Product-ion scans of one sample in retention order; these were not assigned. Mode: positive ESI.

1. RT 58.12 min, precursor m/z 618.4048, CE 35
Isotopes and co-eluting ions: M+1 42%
176.1673=969;
177.1739=329;
204.9058=340;
221.0900=1013;
260.9592=396;
262.7709=448;
264.8042=1405;
278.9333=455;
285.0339=364;
296.9710=489;
309.2127=2182;
310.1334=383;
345.8842=351;
367.1769=578;
392.8525=481;
395.0508=558;
397.1265=502;
405.6530=387;
410.7869=812;
425.4452=617;
427.0849=352;
429.1819=1097;
451.4506=325;
455.4313=324;
468.2827=408;
491.4391=326;
492.1746=419;
520.2310=335;
551.9785=799;
556.2996=370;
574.2795=795;
582.7402=912;
586.3408=557;
590.4354=488;
600.3195=8905;
601.1625=9999

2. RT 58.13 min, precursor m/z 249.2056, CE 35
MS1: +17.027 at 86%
100.9758=714;
114.9476=3569;
116.9802=1438;
120.9740=242;
136.9676=326;
173.0419=9999;
174.9428=1350;
177.0303=207;
189.0311=673;
191.0589=260;
193.1102=760;
203.1342=585;
207.1494=215;
208.0242=388;
221.0943=439;
231.0949=3278

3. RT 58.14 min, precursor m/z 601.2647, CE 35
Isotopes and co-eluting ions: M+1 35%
404.3254=203;
436.2131=264;
448.2593=1865;
511.2615=557;
538.3777=213;
539.3146=2152;
540.2678=931;
555.3201=525;
557.2681=526;
565.2846=2287;
566.2804=1138;
573.2913=245;
583.1570=9999

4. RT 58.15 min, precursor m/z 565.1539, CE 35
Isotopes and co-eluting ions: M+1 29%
271.0988=9999;
403.2220=297;
433.1407=4533

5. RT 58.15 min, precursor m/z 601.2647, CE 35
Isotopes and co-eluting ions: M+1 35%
437.1865=317;
448.1594=511;
449.1886=1169;
512.3615=353;
540.3327=1821;
541.3445=710;
556.1125=406;
558.2773=393;
566.2166=2302;
567.3264=1179;
574.3532=245;
584.2535=9999

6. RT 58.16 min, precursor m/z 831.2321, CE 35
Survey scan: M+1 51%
271.1422=5502;
285.9293=773;
301.1148=9999;
313.2170=634;
433.1148=564;
507.1964=429;
519.0072=8129;
547.2646=219;
565.3126=271;
583.2753=4135;
745.2507=216;
813.1074=386

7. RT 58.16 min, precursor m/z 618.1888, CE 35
177.1648=677;
215.0907=967;
216.9526=820;
221.0575=1566;
234.8994=1656;
265.1186=1551;
278.8732=1071;
294.9893=757;
297.1192=749;
309.1788=643;
322.7974=1748;
330.2534=787;
341.2437=870;
353.2743=1116;
367.0070=1052;
426.4692=587;
429.3840=1326;
441.3440=749;
455.0123=1415;
499.0469=601;
527.2805=1007;
537.2922=908;
543.1190=686;
551.8009=744;
554.5299=757;
560.5457=620;
568.4537=801;
574.1760=801;
582.1933=721;
583.1702=1164;
585.3755=1633;
586.2530=929;
587.4011=1230;
599.2147=3874;
600.5450=9999;
601.3737=9813

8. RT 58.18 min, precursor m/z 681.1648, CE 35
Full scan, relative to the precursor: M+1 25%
258.1438=296;
286.0851=1128;
301.0470=9999;
463.0544=533;
505.0859=394;
548.4635=274;
549.1697=4924;
595.0610=595;
663.2194=255

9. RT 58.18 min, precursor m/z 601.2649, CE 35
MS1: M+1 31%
448.3462=664;
449.2170=1282;
512.3917=340;
539.5310=413;
540.3224=2152;
541.3755=862;
556.2784=646;
558.2473=442;
566.2767=2112;
567.3205=942;
574.1437=381;
584.2699=9999

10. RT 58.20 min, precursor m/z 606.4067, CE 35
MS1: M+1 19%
191.1057=1525;
209.1031=1908;
233.2010=617;
234.7963=3515;
253.2546=877;
265.0295=682;
266.1429=2333;
271.2171=696;
279.1006=2295;
292.9637=6240;
297.1321=1642;
305.2128=561;
310.0587=2527;
320.0927=675;
322.9580=1804;
336.9274=9999;
341.1047=2148;
354.1265=4609;
367.1004=992;
380.3962=681;
381.1257=6020;
398.1830=1828;
425.0001=1617;
442.1937=509;
454.1157=537;
514.4570=694;
516.4214=712;
523.2693=514;
525.2665=4165;
547.8034=1841;
549.3069=509;
562.2335=695;
588.1718=8315;
589.0823=901;
590.1434=1000;
597.0829=1448

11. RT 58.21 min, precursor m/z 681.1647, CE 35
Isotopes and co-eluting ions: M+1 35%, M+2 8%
258.0599=231;
286.1320=942;
301.0878=9999;
433.1704=207;
463.1779=455;
505.1756=395;
530.9926=207;
549.0251=5009;
551.2364=201;
595.1174=830

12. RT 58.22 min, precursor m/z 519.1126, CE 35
271.0437=9999;
433.1143=2322;
475.0733=345;
501.0761=366

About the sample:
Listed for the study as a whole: Petroselinum crispum, blank sample
Acquired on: LTQ-FT (Thermo Fisher Scientific)
Sample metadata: treatment: greenhouse grown; organism: Petroselinum crispum; tissue: shoot; cultivar: Paramount
Title: LC-MS analysis of parsley
Repository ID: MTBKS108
